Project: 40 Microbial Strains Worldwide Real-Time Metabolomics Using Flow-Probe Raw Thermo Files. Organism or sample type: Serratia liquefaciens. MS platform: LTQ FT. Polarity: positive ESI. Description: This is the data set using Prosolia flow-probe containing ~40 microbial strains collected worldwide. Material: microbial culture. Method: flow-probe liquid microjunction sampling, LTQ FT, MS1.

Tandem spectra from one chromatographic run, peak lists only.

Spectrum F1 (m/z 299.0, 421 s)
227.1  28.7
239.0  20.6
254.0  20.9
255.0  19.4
270.1  23.5
271.0  64.7
272.1  24.9
280.0  71.4
281.0  100.0
282.0  66.1

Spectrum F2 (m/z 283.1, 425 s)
223.0  11.1
238.0  10.2
239.0  13.1
254.0  12.5
255.0  14.4
264.0  33.2
264.9  100.0
266.0  46.4
266.9  46.3
268.0  15.8

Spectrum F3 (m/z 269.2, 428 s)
155.0  5.0
211.1  8.6
240.0  6.2
241.0  5.8
250.0  15.1
251.0  43.5
252.0  35.4
252.9  100.0
254.0  21.3
254.8  14.4

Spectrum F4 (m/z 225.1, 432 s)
129.0  10.1
181.0  7.2
195.9  11.1
197.0  15.7
198.1  8.0
206.0  15.6
206.9  48.6
207.9  24.6
208.9  100.0
210.8  26.2

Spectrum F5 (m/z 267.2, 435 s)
224.0  8.1
238.1  7.5
239.1  9.3
248.1  33.4
249.0  72.6
250.0  33.1
250.9  100.0
251.9  23.8
252.9  20.1
254.0  7.2

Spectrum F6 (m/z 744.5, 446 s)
602.3  23.6
603.4  100.0
699.2  22.1
700.3  81.5
701.4  28.4
707.1  24.7
708.1  18.8
715.4  19.0
725.2  63.9
726.2  71.1

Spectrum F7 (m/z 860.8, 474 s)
662.5  8.7
663.5  100.0
664.4  37.8
665.5  13.6
675.4  13.8
827.4  15.2
828.4  9.2
829.5  5.9
841.3  8.4
844.4  7.8

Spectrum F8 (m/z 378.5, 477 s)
114.9  49.2
115.9  12.1
263.2  14.9
332.3  48.9
333.2  15.2
335.2  19.5
350.2  19.6
359.3  100.0
360.2  36.4
361.1  18.2

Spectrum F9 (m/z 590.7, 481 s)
233.2  23.8
237.2  28.3
247.3  21.5
251.2  36.0
265.2  100.0
279.2  18.9
321.2  61.4
515.4  36.5
572.0  42.1
573.1  29.9

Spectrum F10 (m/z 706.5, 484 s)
543.1  15.0
563.4  46.9
564.4  100.0
565.4  23.3
593.3  7.5
644.8  6.8
645.3  7.2
687.2  16.4
688.3  17.0
689.3  9.1

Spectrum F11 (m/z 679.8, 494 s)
360.3  3.6
377.3  37.7
378.3  47.0
379.3  14.3
395.3  12.5
396.3  17.0
397.2  4.9
660.3  100.0
661.4  30.6
662.5  7.1

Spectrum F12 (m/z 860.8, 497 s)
662.5  10.4
663.5  100.0
664.5  40.3
665.5  15.0
675.4  13.9
676.4  5.7
827.5  17.8
828.5  8.9
841.3  6.8
844.4  8.3

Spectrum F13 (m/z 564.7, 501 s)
233.1  69.5
239.0  100.0
251.1  92.6
307.3  18.0
489.3  24.7
505.1  17.0
535.0  17.7
545.2  28.3
546.1  52.1
547.0  50.1

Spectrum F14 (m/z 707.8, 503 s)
375.2  55.0
411.3  30.2
433.4  27.7
565.4  100.0
593.3  40.0
662.3  35.3
671.3  54.5
688.2  68.7
689.3  99.8
690.3  59.3

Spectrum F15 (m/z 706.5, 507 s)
543.0  14.9
563.4  80.9
564.4  100.0
565.4  24.5
593.3  10.5
645.1  11.6
686.9  11.4
687.6  7.0
688.4  16.0
689.3  9.1

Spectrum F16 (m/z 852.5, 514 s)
509.1  34.0
527.1  50.9
671.1  48.2
672.2  14.7
689.2  74.0
690.2  20.1
791.2  100.0
792.2  29.4
833.2  20.8
834.3  9.7

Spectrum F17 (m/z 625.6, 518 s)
333.3  8.2
351.2  84.5
352.2  16.8
369.2  32.3
564.6  11.2
580.1  6.1
595.1  7.3
606.2  20.6
607.3  100.0
608.3  36.5

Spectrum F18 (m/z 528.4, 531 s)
347.1  100.0
348.0  13.8
365.1  88.0
366.0  12.6
467.1  66.4
468.1  13.2
469.2  3.5
509.1  39.3
510.1  10.7
511.1  3.8

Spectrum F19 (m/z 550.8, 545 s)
219.2  18.2
237.1  100.0
238.2  19.0
239.0  43.3
240.1  7.5
293.2  25.8
475.4  19.8
531.3  11.5
532.1  25.5
533.1  23.8

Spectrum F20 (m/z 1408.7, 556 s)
549.4  48.8
550.5  36.9
563.5  100.0
575.5  40.5
576.4  44.7
690.3  49.4
691.3  44.6
704.1  97.4
716.3  44.7
717.3  57.6

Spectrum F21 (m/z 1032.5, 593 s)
527.2  35.2
707.2  20.8
869.2  40.7
971.2  100.0
972.3  33.5
996.1  16.5
1013.1  49.8
1013.7  15.9
1014.4  37.3
1017.3  16.1

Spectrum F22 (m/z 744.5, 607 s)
603.4  75.6
683.9  28.0
699.0  27.3
700.2  93.8
701.3  34.4
707.1  26.7
715.3  28.6
725.3  100.0
726.2  60.4
727.1  36.9

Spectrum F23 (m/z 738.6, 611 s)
575.5  4.2
597.4  19.4
639.5  4.3
694.2  3.4
695.3  100.0
702.0  3.9
708.4  3.6
719.2  12.4
720.2  18.4
721.3  6.5

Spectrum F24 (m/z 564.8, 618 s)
233.2  72.4
239.0  100.0
251.1  83.4
307.2  22.6
489.4  24.9
505.0  20.0
533.7  22.4
545.4  34.6
546.1  43.4
547.0  58.6

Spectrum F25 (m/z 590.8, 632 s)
233.2  22.4
237.2  25.7
247.2  22.2
251.1  32.0
265.2  100.0
266.3  21.1
321.2  57.9
515.4  37.1
572.2  38.0
573.1  42.1

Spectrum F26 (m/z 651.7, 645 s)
333.2  6.2
351.2  54.3
352.2  9.3
359.3  6.7
369.2  21.2
377.2  66.7
378.2  12.9
395.3  23.5
633.3  100.0
634.3  25.0

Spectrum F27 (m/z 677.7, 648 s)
359.3  12.2
377.3  100.0
378.3  21.9
395.2  38.5
396.2  8.5
659.3  77.1
660.2  28.5

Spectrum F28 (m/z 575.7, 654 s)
219.1  18.9
237.1  89.6
247.2  22.5
251.1  12.6
265.2  100.0
293.2  15.2
321.2  39.4
501.3  37.6
557.2  17.6
558.1  19.1

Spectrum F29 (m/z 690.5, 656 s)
347.1  19.3
365.1  27.5
509.1  88.1
510.1  18.3
527.1  95.4
528.1  19.7
549.4  100.0
629.2  88.1
630.2  22.2
671.1  22.2

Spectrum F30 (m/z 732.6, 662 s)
509.1  7.6
569.1  9.3
589.4  8.2
590.4  100.0
591.5  13.0
671.1  24.3
672.1  8.5
688.1  5.8
713.2  14.9
714.2  13.4

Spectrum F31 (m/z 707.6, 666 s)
375.3  53.7
411.2  33.7
565.4  100.0
593.3  29.4
646.2  29.4
671.3  55.9
688.0  37.8
688.6  35.0
689.4  68.8
690.4  41.1

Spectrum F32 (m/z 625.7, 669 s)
333.3  8.2
351.2  84.4
352.2  20.2
369.2  29.4
370.3  6.5
565.0  12.3
580.0  6.2
606.3  22.7
607.3  100.0
608.4  27.9

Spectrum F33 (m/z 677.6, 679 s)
359.3  10.8
377.3  100.0
378.3  20.0
395.2  37.2
396.3  7.4
515.1  5.3
587.2  3.5
596.1  5.7
659.3  77.2
660.3  24.4

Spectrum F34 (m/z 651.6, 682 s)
333.2  5.4
351.2  49.5
352.2  9.3
359.3  5.9
369.2  17.3
377.2  60.2
378.2  11.4
395.2  22.5
633.3  100.0
634.4  22.7

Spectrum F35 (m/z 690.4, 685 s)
347.1  25.0
365.1  29.3
509.1  92.9
510.1  19.1
527.1  100.0
528.2  20.0
549.4  66.7
629.2  95.9
630.2  22.7
671.2  26.5

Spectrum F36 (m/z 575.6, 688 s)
219.1  19.8
237.1  87.3
247.1  22.6
265.1  100.0
293.2  15.9
321.2  42.8
501.4  45.3
502.5  15.5
557.1  23.5
558.3  14.4

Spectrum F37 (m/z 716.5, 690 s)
575.4  100.0
595.3  17.6
657.0  16.0
669.8  14.2
670.9  14.1
685.2  16.7
696.7  21.2
697.5  28.8
698.4  32.2
699.3  14.3

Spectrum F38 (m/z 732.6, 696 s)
595.3  44.0
619.4  93.9
620.4  38.4
673.3  34.2
688.3  50.4
689.4  32.8
701.3  47.1
713.0  45.3
714.1  100.0
715.2  84.2

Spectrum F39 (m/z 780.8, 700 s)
719.7  35.7
721.4  54.5
733.8  21.6
734.7  41.8
735.5  23.8
743.9  34.4
745.0  40.3
761.5  60.6
762.3  100.0
763.2  80.6

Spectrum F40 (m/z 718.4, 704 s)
461.4  41.6
463.2  100.0
571.5  31.8
576.6  47.5
605.4  35.5
659.5  41.7
672.9  36.5
699.0  67.0
700.3  48.2
701.4  47.0
